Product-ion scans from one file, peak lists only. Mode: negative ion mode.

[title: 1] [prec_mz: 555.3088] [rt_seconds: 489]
61.988/16%;87.890/15%;107.850/15%;154.096/16%
217.865/33%;217.887/37%;325.992/15%;441.171/17%
471.347/100%

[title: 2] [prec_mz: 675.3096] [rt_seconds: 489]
112.932/95%;116.933/87%;145.141/77%;413.712/100%

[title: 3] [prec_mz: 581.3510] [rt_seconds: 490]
85.029/33%;166.181/18%;216.018/100%;380.856/20%
392.814/21%

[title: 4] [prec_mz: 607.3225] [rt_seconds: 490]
65.086/8%;96.960/9%;112.985/11%;135.114/8%
158.188/8%;216.258/28%;415.304/9%;471.348/89%
485.915/8%;487.168/10%;539.335/100%;540.341/19%

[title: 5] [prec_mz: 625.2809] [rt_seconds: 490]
126.951/33%;215.891/95%;215.915/100%;373.927/49%
378.146/43%;592.353/47%

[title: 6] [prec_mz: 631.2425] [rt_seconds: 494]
217.335/100%;322.872/34%;335.566/31%;342.465/33%
355.694/29%

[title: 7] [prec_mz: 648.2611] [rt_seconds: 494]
64.974/33%;216.123/52%;216.148/100%;262.166/32%
516.260/35%;543.284/40%

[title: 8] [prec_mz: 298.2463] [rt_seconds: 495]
79.957/10%;96.960/8%;165.019/8%;178.970/4%
183.011/24%;184.016/19%;185.007/5%;209.091/4%
216.016/23%;255.029/13%;271.061/12%;280.236/6%
283.023/7%;284.033/38%;298.246/100%

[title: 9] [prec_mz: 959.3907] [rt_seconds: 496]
216.059/100%;265.897/22%;296.082/20%;679.647/21%

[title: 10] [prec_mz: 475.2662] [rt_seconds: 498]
98.022/17%;115.921/21%;215.824/100%;240.225/21%
360.834/18%;392.274/39%;402.262/20%;432.156/22%
475.263/29%

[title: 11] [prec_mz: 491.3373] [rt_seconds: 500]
66.043/24%;93.910/21%;115.920/32%;135.045/39%
216.814/100%;216.836/38%;265.938/23%;318.899/27%

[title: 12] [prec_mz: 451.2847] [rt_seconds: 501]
59.075/8%;61.941/6%;78.053/8%;116.928/9%
201.092/23%;252.040/8%;333.912/9%;367.268/11%
451.286/100%

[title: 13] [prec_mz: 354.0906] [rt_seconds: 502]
69.035/15%;191.056/100%;192.060/95%;221.195/14%
239.735/13%;290.182/11%

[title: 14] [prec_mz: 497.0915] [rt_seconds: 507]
154.945/75%;266.121/87%;270.338/100%;278.088/84%

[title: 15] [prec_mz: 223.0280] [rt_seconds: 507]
74.991/18%;93.001/3%;99.926/34%;139.076/78%
140.079/3%;149.009/12%;179.107/6%;199.851/26%
200.851/3%;206.996/5%;223.028/100%

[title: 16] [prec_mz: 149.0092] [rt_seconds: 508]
74.991/57%;92.922/57%;98.053/51%;139.896/53%
149.010/100%

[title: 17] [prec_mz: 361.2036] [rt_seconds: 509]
58.996/100%;111.949/55%;224.760/67%;237.873/54%
339.217/53%

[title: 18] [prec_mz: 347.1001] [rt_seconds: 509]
64.057/89%;69.245/82%;154.329/89%;162.456/80%
202.241/89%;301.283/100%

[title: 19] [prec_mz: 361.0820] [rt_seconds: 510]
63.937/8%;117.034/40%;119.050/19%;123.045/32%
135.045/19%;145.029/100%;163.040/9%;178.819/8%
179.034/11%;189.085/8%;197.993/10%;207.102/44%
219.102/15%;221.242/12%;261.111/20%;269.045/76%
270.051/10%;361.083/99%

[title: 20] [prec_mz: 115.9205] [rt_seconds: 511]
56.839/4%;66.283/3%;96.733/3%;99.926/100%
100.926/10%;104.166/4%;112.388/4%;115.921/86%

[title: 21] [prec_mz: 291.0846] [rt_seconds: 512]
139.076/100%;140.079/4%;179.107/10%;223.097/45%

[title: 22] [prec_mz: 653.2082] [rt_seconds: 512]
56.903/23%;147.850/18%;213.936/18%;215.871/39%
215.895/100%;262.057/20%;432.874/18%;467.872/19%
476.945/24%

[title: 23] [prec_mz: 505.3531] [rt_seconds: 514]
123.045/53%;135.045/23%;137.024/20%;152.996/20%
179.071/43%;191.071/34%;207.102/32%;216.253/75%
225.113/32%;255.031/26%;269.046/48%;271.023/72%
277.217/100%;286.048/40%;300.028/35%;301.036/23%
301.071/91%;467.060/39%

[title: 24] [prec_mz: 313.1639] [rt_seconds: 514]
115.920/19%;185.008/34%;192.028/11%;213.089/11%
218.809/12%;218.831/33%;255.030/69%;256.032/16%
283.025/53%;298.048/89%;313.167/100%

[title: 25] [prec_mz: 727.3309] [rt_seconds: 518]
99.939/22%;108.998/28%;217.062/100%;248.048/25%
279.193/25%

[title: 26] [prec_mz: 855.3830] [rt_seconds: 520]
61.946/21%;63.398/18%;63.820/19%;117.341/18%
141.466/20%;216.365/100%;247.451/20%;374.316/19%
405.729/24%

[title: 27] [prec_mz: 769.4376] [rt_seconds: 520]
81.994/21%;171.788/19%;203.993/21%;204.018/27%
216.214/100%;312.156/21%;424.824/18%;496.605/21%
529.018/19%;598.632/19%;732.562/20%

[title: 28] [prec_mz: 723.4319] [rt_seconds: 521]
61.351/21%;70.625/21%;71.232/22%;73.512/21%
132.342/25%;178.579/22%;197.044/24%;216.597/100%
279.485/23%;606.845/23%;651.437/28%

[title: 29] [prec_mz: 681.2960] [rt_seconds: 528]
100.011/25%;206.176/24%;216.145/100%;443.399/40%

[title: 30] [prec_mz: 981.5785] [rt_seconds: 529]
154.086/19%;215.977/100%;266.752/24%;303.830/21%
371.850/19%;390.230/17%;397.130/17%;402.347/19%

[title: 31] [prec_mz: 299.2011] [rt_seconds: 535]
299.201/100%

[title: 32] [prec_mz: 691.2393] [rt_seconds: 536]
58.992/73%;96.032/84%;104.011/76%;249.764/87%
303.835/100%;389.210/84%;506.599/86%

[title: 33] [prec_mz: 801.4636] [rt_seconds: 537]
75.074/15%;90.093/16%;104.948/18%;157.830/16%
215.867/100%;244.834/16%;410.345/19%;538.079/18%
565.498/18%;691.050/16%

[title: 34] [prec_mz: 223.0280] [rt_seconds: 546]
74.991/21%;93.001/4%;99.926/24%;139.076/56%
140.079/2%;149.009/13%;179.107/2%;199.851/16%
206.997/5%;223.028/100%

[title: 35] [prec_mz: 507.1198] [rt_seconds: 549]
86.915/22%;115.920/100%;130.944/42%;161.025/20%
191.057/30%;318.031/21%;375.068/30%;493.525/22%

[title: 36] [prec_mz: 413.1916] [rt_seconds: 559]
216.023/100%;277.216/41%;343.184/25%;381.215/29%

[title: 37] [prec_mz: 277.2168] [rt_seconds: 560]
218.288/2%;277.217/100%

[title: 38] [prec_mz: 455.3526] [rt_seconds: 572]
50.595/3%;407.332/1%;455.352/100%

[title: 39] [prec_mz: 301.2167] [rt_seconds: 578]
75.308/1%;115.920/5%;130.943/1%;217.653/2%
301.217/100%

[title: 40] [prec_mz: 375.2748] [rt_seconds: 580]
133.029/19%;134.037/23%;135.045/100%;159.029/9%
161.024/48%;179.035/74%;189.016/20%;191.053/11%
201.017/49%;215.927/58%;272.897/11%;310.225/9%

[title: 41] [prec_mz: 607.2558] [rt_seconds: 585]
54.718/27%;58.676/26%;104.569/32%;149.696/28%
370.087/35%;487.250/100%;531.239/66%

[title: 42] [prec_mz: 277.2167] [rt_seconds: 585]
50.086/4%;62.285/4%;65.300/4%;65.342/5%
75.719/4%;84.458/4%;114.516/4%;218.878/4%
218.898/10%;226.564/5%;277.217/100%

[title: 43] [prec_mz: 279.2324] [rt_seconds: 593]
69.808/1%;69.812/1%;217.149/2%;279.232/100%

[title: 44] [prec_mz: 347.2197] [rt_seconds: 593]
54.018/5%;59.033/5%;103.953/5%;279.232/100%
333.079/7%;347.220/22%

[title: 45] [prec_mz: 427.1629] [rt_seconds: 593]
69.035/96%;90.934/38%;184.914/35%;185.009/100%
215.790/32%;269.043/32%;303.845/39%;369.157/52%
410.342/38%;414.453/33%

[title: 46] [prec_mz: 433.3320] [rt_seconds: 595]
78.959/39%;115.920/46%;152.995/100%;180.973/31%
301.281/33%;317.283/40%;433.332/97%

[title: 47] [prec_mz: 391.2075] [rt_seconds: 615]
112.985/81%;252.861/20%;255.233/78%;262.964/44%
274.055/19%;323.219/100%

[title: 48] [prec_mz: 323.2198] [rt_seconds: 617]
69.034/3%;159.030/11%;222.149/3%;236.208/3%
255.233/100%;256.237/9%;323.221/29%

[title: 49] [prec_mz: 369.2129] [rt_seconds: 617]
113.002/17%;216.130/93%;255.233/34%;311.168/71%
313.224/60%;341.217/65%;369.213/100%

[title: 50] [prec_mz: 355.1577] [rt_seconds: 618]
99.926/51%;115.920/29%;116.928/100%;224.840/18%
355.159/60%

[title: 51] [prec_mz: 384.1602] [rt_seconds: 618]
69.034/35%;98.988/18%;99.926/100%;115.920/62%
116.928/55%;255.233/33%;358.179/49%;368.238/23%

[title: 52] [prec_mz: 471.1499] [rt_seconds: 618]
60.976/57%;90.934/100%;115.920/83%;156.889/62%
357.154/61%

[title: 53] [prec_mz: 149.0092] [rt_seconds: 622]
50.876/79%;56.110/73%;57.113/85%;77.348/71%
104.285/100%;104.838/74%;149.009/77%

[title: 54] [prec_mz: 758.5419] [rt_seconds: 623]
180.010/85%;331.219/80%;335.148/80%;373.833/90%
490.518/100%

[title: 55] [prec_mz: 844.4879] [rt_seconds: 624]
216.201/84%;415.034/87%;422.383/96%;497.533/88%
541.213/89%;623.683/100%

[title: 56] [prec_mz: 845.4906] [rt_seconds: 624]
72.089/73%;184.159/80%;216.909/82%;332.282/79%
353.075/100%;470.541/94%;689.002/85%

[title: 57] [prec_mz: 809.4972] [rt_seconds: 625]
100.115/20%;215.886/100%;422.776/22%;571.398/23%
729.145/21%

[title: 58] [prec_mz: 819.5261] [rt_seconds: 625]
119.998/16%;215.924/100%;303.839/25%;360.180/21%
361.912/18%;482.700/21%;698.388/19%;721.018/20%
771.429/18%;781.892/19%

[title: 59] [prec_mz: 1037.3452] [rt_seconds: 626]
72.019/76%;185.129/71%;254.712/73%;340.321/71%
737.446/78%;845.963/100%

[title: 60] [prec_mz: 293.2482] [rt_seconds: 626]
52.947/1%;78.769/1%;96.239/1%;96.960/2%
103.308/1%;122.280/1%;127.543/1%;189.344/1%
293.248/100%

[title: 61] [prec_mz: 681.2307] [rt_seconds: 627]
51.169/18%;67.244/16%;74.348/18%;81.885/18%
83.403/22%;116.770/17%;128.555/17%;205.419/18%
212.325/16%;216.330/100%

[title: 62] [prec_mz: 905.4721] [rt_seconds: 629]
142.001/71%;316.217/73%;626.795/81%;773.411/100%
879.261/89%

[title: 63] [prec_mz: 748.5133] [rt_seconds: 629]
56.328/30%;74.476/30%;114.302/29%;216.283/100%
216.309/96%;584.400/33%

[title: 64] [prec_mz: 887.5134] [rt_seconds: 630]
119.967/78%;243.183/87%;298.349/85%;624.692/100%
626.376/92%;824.087/98%

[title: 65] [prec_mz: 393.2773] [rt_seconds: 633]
90.866/25%;98.109/23%;183.012/35%;325.182/100%

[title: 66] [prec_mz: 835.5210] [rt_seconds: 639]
59.081/19%;61.052/16%;80.023/17%;139.042/16%
149.917/20%;215.867/34%;215.891/100%;348.332/18%

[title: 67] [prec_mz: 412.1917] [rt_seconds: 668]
99.926/100%;115.921/25%;116.928/53%;146.885/17%
296.148/17%;316.182/18%;386.211/28%

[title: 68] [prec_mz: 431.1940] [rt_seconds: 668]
89.925/26%;90.933/52%;217.988/62%;220.881/16%
268.038/100%;269.045/43%;373.186/20%;385.188/27%

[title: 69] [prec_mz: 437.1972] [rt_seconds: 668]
115.921/100%;119.050/12%;130.944/57%;134.826/8%

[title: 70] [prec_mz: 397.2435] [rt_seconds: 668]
96.960/21%;101.027/16%;151.953/17%;258.176/18%
283.264/28%;341.253/46%;349.937/16%;369.250/35%
397.244/100%

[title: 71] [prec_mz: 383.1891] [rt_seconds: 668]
64.921/9%;69.035/27%;99.926/57%;115.921/37%
116.928/100%;185.009/12%;289.921/9%;383.188/82%

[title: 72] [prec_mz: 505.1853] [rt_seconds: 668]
52.078/13%;77.090/11%;93.891/11%;96.867/12%
115.920/100%;130.944/76%;215.975/70%

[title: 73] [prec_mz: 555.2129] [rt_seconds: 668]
112.985/100%;115.921/23%;123.871/18%;217.805/56%
240.822/23%;253.158/24%;283.265/47%;345.345/20%
351.252/55%;391.979/21%;450.843/21%;496.351/19%

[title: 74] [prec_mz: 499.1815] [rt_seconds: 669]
90.934/54%;115.921/28%;216.780/100%;219.897/25%
406.965/31%
